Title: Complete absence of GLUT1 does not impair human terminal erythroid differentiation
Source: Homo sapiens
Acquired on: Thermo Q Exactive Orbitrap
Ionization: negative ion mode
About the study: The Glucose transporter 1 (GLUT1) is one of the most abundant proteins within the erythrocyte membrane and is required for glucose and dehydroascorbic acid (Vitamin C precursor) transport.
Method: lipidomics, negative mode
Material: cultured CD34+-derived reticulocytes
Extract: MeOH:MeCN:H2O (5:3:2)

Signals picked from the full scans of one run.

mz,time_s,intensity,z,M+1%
966.1970,206,7.5e4,1,87
257.1394,206,6.5e4,-,-
790.5966,208,1.7e5,-,-
952.6253,208,1.5e5,-,-
866.6288,208,1.2e5,-,-
936.6299,209,1.8e5,-,-
899.6137,209,1.5e5,-,-
816.6134,209,1.1e5,-,-
451.4521,209,1.0e5,-,-
536.3807,209,9.5e4,-,-
605.4463,209,7.8e4,-,-
703.5988,209,5.3e4,-,-
216.1238,209,3.9e4,-,-
339.2904,209,3.6e4,-,-
858.5636,210,1.4e5,-,-
922.6528,210,1.2e5,-,-
815.5540,210,1.2e5,-,-
465.4675,210,9.5e4,-,-
882.6125,210,7.9e4,-,-
769.6196,210,7.8e4,-,-
818.6275,210,7.3e4,-,-
306.2008,210,6.4e4,-,-
759.5672,210,4.6e4,-,-
932.6753,211,1.3e5,-,-
757.5969,211,9.5e4,-,-
909.6341,211,8.2e4,-,-
861.5397,211,7.5e4,-,-
700.5892,211,6.5e4,-,-
371.0659,211,4.1e4,-,-
927.6374,211,3.9e4,-,-
167.0817,211,3.4e4,-,-
859.6166,211,1.4e5,1,48
624.5577,211,7.2e4,-,-
703.5634,211,5.5e4,-,-
627.5323,211,5.3e4,-,-
255.1241,211,3.2e4,-,-
1265.3007,212,1.1e5,1,101
675.5202,212,6.6e4,-,-
886.5552,212,3.8e4,-,-
863.5544,212,1.6e5,-,-
792.5781,212,8.7e4,1,54
857.6789,212,8.0e4,-,-
924.6705,212,6.4e4,-,-
878.5018,212,5.0e4,-,-
860.5785,213,1.1e5,1,57
835.6178,213,1.0e5,1,47
653.5489,213,8.8e4,1,41
650.5732,213,7.1e4,-,-
651.5209,213,6.6e4,-,-
705.6771,213,5.2e4,-,-
172.0971,213,2.5e4,-,-
652.5461,213,6.7e4,-,-
833.5131,213,2.8e4,-,-
911.6501,214,1.9e5,1,55
797.6508,214,9.8e4,1,50
953.6947,214,9.0e4,1,46
176.9595,214,2.5e4,-,-
794.5481,214,1.7e5,-,-
642.5809,214,1.1e5,1,37
937.6654,214,1.0e5,1,61
845.6111,214,8.3e4,-,-
493.4995,214,7.0e4,-,-
910.6463,214,6.1e4,-,-
885.6767,214,4.0e4,-,-
897.7072,215,1.6e5,1,63
675.6668,215,1.0e5,1,49
723.5952,215,4.4e4,-,-
143.9903,215,3.0e4,-,-
189.9790,215,2.5e4,-,-
423.4212,215,1.0e5,-,-
900.6818,215,5.7e4,1,56
728.6212,215,5.4e4,-,-
238.9481,215,3.3e4,-,-
369.3013,215,2.7e4,-,-
731.5966,216,4.6e4,-,-
164.0820,216,1.9e4,-,-
703.5540,216,5.2e4,-,-
236.9919,216,3.5e4,-,-
765.6254,216,3.3e4,-,-
271.9408,216,3.3e4,-,-
255.2275,216,2.3e4,-,-
507.5149,217,5.5e4,-,-
790.5666,217,2.4e4,-,-
220.9957,217,2.3e4,-,-
138.0549,217,2.2e4,-,-
678.6050,217,9.0e4,1,42
818.5462,217,4.2e4,-,-
654.5613,217,3.4e4,-,-
787.5983,217,2.6e4,-,-
802.5981,217,2.3e4,-,-
151.0867,217,2.3e4,-,-
226.1447,217,2.3e4,-,-
644.5988,217,1.2e5,1,44
208.9498,217,5.9e4,-,-
747.7243,217,5.1e4,1,43
805.5833,217,4.5e4,-,-
851.6027,217,2.4e4,-,-
237.0915,217,2.1e4,-,-
285.1346,217,1.8e4,-,-
936.7075,218,1.7e5,1,51
939.6811,218,6.0e4,1,51
437.4367,218,3.4e4,-,-
913.6633,218,3.4e4,-,-
228.1239,218,2.6e4,-,-
337.2366,218,2.4e4,-,-
730.6370,218,6.2e4,1,51
733.6113,218,5.0e4,-,-
141.0659,218,2.3e4,-,-
139.0866,218,1.9e4,-,-
819.5516,219,1.8e5,-,-
843.5512,219,1.8e5,-,-
816.5334,219,1.1e5,1,53
792.5298,219,1.0e5,1,57
717.7139,219,7.7e4,1,57
878.6780,219,6.0e4,-,-
877.6722,219,5.2e4,-,-
244.8969,219,2.9e4,-,-
873.5969,219,2.6e4,-,-
653.4600,219,2.5e4,-,-
847.6295,219,3.4e4,-,-
221.0667,219,2.1e4,-,-
655.5527,220,8.6e4,1,51
801.5049,220,3.8e4,-,-
823.4880,220,3.0e4,-,-
536.5500,220,2.2e4,-,-
451.4526,220,6.6e4,-,-
707.6388,220,3.1e4,-,-
188.1286,220,2.7e4,-,-
285.2710,220,2.4e4,-,-
138.0550,220,2.4e4,-,-
155.0816,220,2.0e4,-,-
1027.1645,220,2.3e4,-,-
411.3483,220,2.1e4,-,-
535.5465,221,6.0e4,-,-
549.5622,221,4.9e4,1,50
1212.7581,221,2.4e4,-,-
846.5695,221,5.4e4,-,-
789.7713,221,4.1e4,-,-
827.5223,221,2.9e4,-,-
186.1129,221,2.5e4,-,-
173.0924,221,2.4e4,-,-
171.1130,221,2.3e4,-,-
225.1132,221,2.0e4,-,-
148.0758,221,1.8e4,-,-
1173.7621,222,5.9e4,2,131
797.5506,222,3.8e4,-,-
782.5448,222,2.9e4,-,-
606.4491,222,3.1e4,-,-
465.4680,222,2.6e4,-,-
285.1347,222,2.0e4,-,-
180.1023,222,1.9e4,-,-
795.5515,223,1.1e5,-,-
168.0658,223,2.1e4,-,-
719.3449,223,2.0e4,-,-
683.5840,223,7.5e4,1,57
235.1337,223,2.1e4,-,-
198.1130,223,2.0e4,-,-
327.2545,223,1.9e4,-,-
759.7609,224,5.9e4,1,63
851.5189,224,2.0e4,-,-
161.9127,224,8.0e4,-,-
479.4838,224,4.0e4,-,-
212.1289,224,2.1e4,-,-
283.1191,224,1.9e4,-,-
231.1237,224,1.8e4,-,-
325.3115,224,1.8e4,-,-
577.5935,224,4.7e4,1,51
831.8184,224,3.6e4,-,-
297.2801,224,2.2e4,-,-
126.0549,224,2.2e4,-,-
195.1134,224,2.0e4,-,-
287.1505,224,2.0e4,-,-
165.0660,224,1.7e4,-,-
691.5202,225,3.2e4,-,-
702.5442,225,2.6e4,-,-
875.1461,225,2.3e4,-,-
240.9249,225,1.7e4,-,-
153.0912,225,1.7e4,-,-
591.6092,225,4.9e4,1,47
231.1348,225,2.5e4,-,-
615.1707,225,2.0e4,-,-
453.3955,225,1.8e4,-,-
493.4995,226,2.1e4,-,-
198.0767,226,2.0e4,-,-
801.8079,226,5.5e4,1,60
299.0442,226,1.8e4,-,-
183.1384,226,1.8e4,-,-
421.1871,227,2.0e4,-,-
878.6302,227,1.9e4,-,-
154.0500,227,1.8e4,-,-
176.9596,227,1.6e4,-,-
313.2386,227,1.8e4,-,-
376.1854,227,1.8e4,-,-
641.5730,228,1.3e5,-,-
688.5795,228,1.9e4,-,-
679.5482,228,7.8e4,1,41
619.6406,228,3.7e4,1,61
847.6303,228,2.1e4,-,-
155.0817,228,1.8e4,-,-
145.0860,228,1.8e4,-,-
704.5987,229,2.8e4,-,-
507.5148,229,2.4e4,-,-
643.5752,229,2.3e4,-,-
873.8652,229,2.0e4,-,-
425.3642,229,1.7e4,-,-
677.5506,229,1.5e5,-,-
704.5699,229,1.2e5,-,-
843.8547,229,4.1e4,1,62
706.5726,229,2.3e4,-,-
687.5793,229,2.2e4,-,-
401.2185,229,1.9e4,-,-
417.3227,229,1.8e4,-,-
170.0815,229,2.1e4,-,-
197.0926,229,2.0e4,-,-
375.1666,229,1.6e4,-,-
393.1476,229,1.5e4,-,-
633.6563,230,4.0e4,1,53
762.5594,230,3.1e4,-,-
195.1134,230,2.1e4,-,-
255.1603,230,1.9e4,-,-
164.0821,230,1.6e4,-,-
153.0660,231,2.4e4,-,-
761.5592,231,5.7e4,-,-
223.1449,231,2.5e4,-,-
327.1453,231,2.2e4,-,-
478.2168,231,1.7e4,-,-
661.6879,232,3.5e4,1,51
371.2078,232,2.5e4,-,-
421.1873,232,2.2e4,-,-
848.6684,232,2.0e4,-,-
131.0702,232,1.9e4,-,-
885.9023,232,3.6e4,1,62
398.1160,232,1.7e4,-,-
716.6137,233,1.2e5,1,35
141.0659,233,2.4e4,-,-
270.2159,233,1.5e4,-,-
675.7031,233,3.3e4,-,-
876.1465,233,2.0e4,-,-
195.1385,233,1.7e4,-,-
179.0739,234,2.0e4,-,-
761.3912,234,1.9e4,-,-
335.0261,234,1.9e4,-,-
150.8886,234,1.8e4,-,-
467.1237,234,1.7e4,-,-
141.0910,234,1.7e4,-,-
240.0584,234,1.6e4,-,-
786.6738,234,5.6e4,-,-
279.0642,234,4.9e4,-,-
691.5658,234,2.7e4,-,-
327.1814,234,2.3e4,-,-
297.2800,234,2.1e4,-,-
362.0449,234,2.0e4,-,-
265.1482,235,1.1e5,-,-
304.0862,235,5.5e4,-,-
165.0660,235,2.0e4,-,-
213.9635,235,1.9e4,-,-
269.1762,235,1.9e4,-,-
197.0927,235,1.9e4,-,-
281.1249,235,1.6e4,-,-
186.8863,235,1.5e4,-,-
139.0060,235,1.3e5,-,-
231.0868,236,1.5e4,-,-
371.0970,236,4.2e4,-,-
312.1725,236,3.5e4,-,-
787.6745,236,2.7e4,-,-
271.1556,236,2.0e4,-,-
478.2167,236,1.9e4,-,-
860.7113,236,1.8e4,-,-
183.0364,236,1.4e5,-,-
785.6711,236,8.8e4,-,-
717.7505,236,2.3e4,-,-
298.2472,236,1.7e4,-,-
253.1448,236,1.6e4,-,-
153.0217,237,2.9e4,-,-
703.7344,237,2.8e4,-,-
927.9490,237,2.2e4,-,-
299.0445,237,1.8e4,-,-
357.1564,237,1.8e4,-,-
341.2700,237,1.6e4,-,-
277.0671,237,1.4e5,-,-
340.2035,237,2.3e4,-,-
198.1131,237,1.8e4,-,-
209.9448,238,2.7e4,-,-
453.3955,238,1.9e4,-,-
341.1610,238,1.8e4,-,-
773.6345,238,3.3e4,-,-
289.0317,238,1.6e4,-,-
519.2971,238,4.3e4,-,-
417.3229,238,1.9e4,-,-
411.3484,238,1.9e4,-,-
244.8967,238,1.6e4,-,-
211.0973,239,2.1e4,-,-
281.1248,239,2.1e4,-,-
745.7816,239,2.0e4,-,-
821.6481,239,1.7e4,-,-
317.1245,239,1.6e4,-,-
969.9957,239,1.7e4,-,-
150.0550,239,1.4e4,-,-
373.0938,240,2.7e4,-,-
375.2940,240,1.7e4,-,-
207.1135,240,1.7e4,-,-
475.3820,240,1.5e4,-,-
859.7082,240,2.5e4,-,-
876.1468,240,1.7e4,-,-
245.1395,241,2.4e4,-,-
774.6371,241,2.4e4,-,-
197.1542,241,1.8e4,-,-
759.7965,241,2.2e4,-,-
366.2684,241,1.9e4,-,-
385.1875,241,1.8e4,-,-
348.0718,241,1.7e4,-,-
615.1705,241,2.2e4,-,-
376.1853,241,1.9e4,-,-
327.2179,241,1.5e4,-,-
468.2894,241,1.4e4,-,-
297.1533,242,6.1e4,-,-
310.0038,242,1.8e4,-,-
461.3493,242,1.7e4,-,-
490.2534,242,1.6e4,-,-
227.9896,242,1.5e4,-,-
165.0582,242,3.3e4,-,-
145.0859,242,1.8e4,-,-
691.5201,242,1.6e4,-,-
413.0858,242,1.5e4,-,-
425.3642,243,1.9e4,-,-
181.0533,243,4.2e4,-,-
205.0902,243,3.0e4,-,-
534.1349,243,1.9e4,-,-
459.2248,243,1.8e4,-,-
139.0866,243,1.5e4,-,-
188.8831,243,1.4e4,-,-
401.1822,244,2.0e4,-,-
226.1447,244,1.9e4,-,-
155.0817,244,1.8e4,-,-
134.0461,244,1.7e4,-,-
183.1384,244,1.7e4,-,-
481.3026,244,1.7e4,-,-
787.8288,244,2.2e4,-,-
362.2867,244,1.8e4,-,-
198.1131,244,1.7e4,-,-
180.1023,245,1.9e4,-,-
485.0039,245,1.9e4,-,-
240.0584,245,1.7e4,-,-
355.2859,245,1.7e4,-,-
156.0657,245,1.4e4,-,-
308.0069,245,1.8e4,-,-
259.0824,245,1.8e4,-,-
167.0706,245,1.8e4,-,-
968.1965,245,1.7e4,-,-
283.2287,245,1.6e4,-,-
519.3910,245,1.5e4,-,-
307.1945,246,3.8e4,-,-
150.8886,246,2.3e4,-,-
299.0444,246,1.8e4,-,-
190.9854,246,1.5e4,-,-
212.1289,246,2.3e4,-,-
254.0422,246,1.9e4,-,-
341.2698,246,1.6e4,-,-
523.3786,246,1.5e4,-,-
135.9198,246,1.5e4,-,-
299.2231,247,1.5e4,-,-
157.0609,247,1.8e4,-,-
154.0500,247,1.8e4,-,-
138.0550,248,2.0e4,-,-
145.0860,248,1.8e4,-,-
213.9634,248,1.6e4,-,-
369.1924,248,1.8e4,-,-
197.8075,248,1.7e4,-,-
385.1874,248,1.7e4,-,-
127.8724,248,1.5e4,-,-
346.0751,249,4.9e4,-,-
561.1538,249,1.9e4,-,-
1160.1690,249,1.5e4,-,-
176.9596,249,2.0e4,-,-
155.8647,250,5.7e4,-,-
221.0668,250,2.4e4,-,-
285.1712,250,1.9e4,-,-
343.1917,250,2.4e4,-,-
313.1298,250,2.2e4,-,-
151.0503,250,2.0e4,-,-
264.9497,250,1.6e4,-,-
471.2608,250,1.6e4,-,-
473.2396,250,1.6e4,-,-
478.2168,250,1.5e4,-,-
327.2180,250,1.3e4,-,-
454.2082,251,2.6e4,-,-
275.1504,251,2.4e4,-,-
534.1347,251,2.1e4,-,-
569.3298,251,1.7e4,-,-
761.5584,251,2.2e4,-,-
139.0754,251,1.8e4,-,-
371.0663,251,1.9e4,-,-
876.1459,251,1.7e4,-,-
691.5200,251,1.6e4,-,-
407.2658,252,5.0e4,-,-
374.0544,252,3.4e4,-,-
415.2342,252,2.5e4,-,-
445.2091,252,1.9e4,-,-
431.1935,252,1.7e4,-,-
289.0321,252,1.7e4,-,-
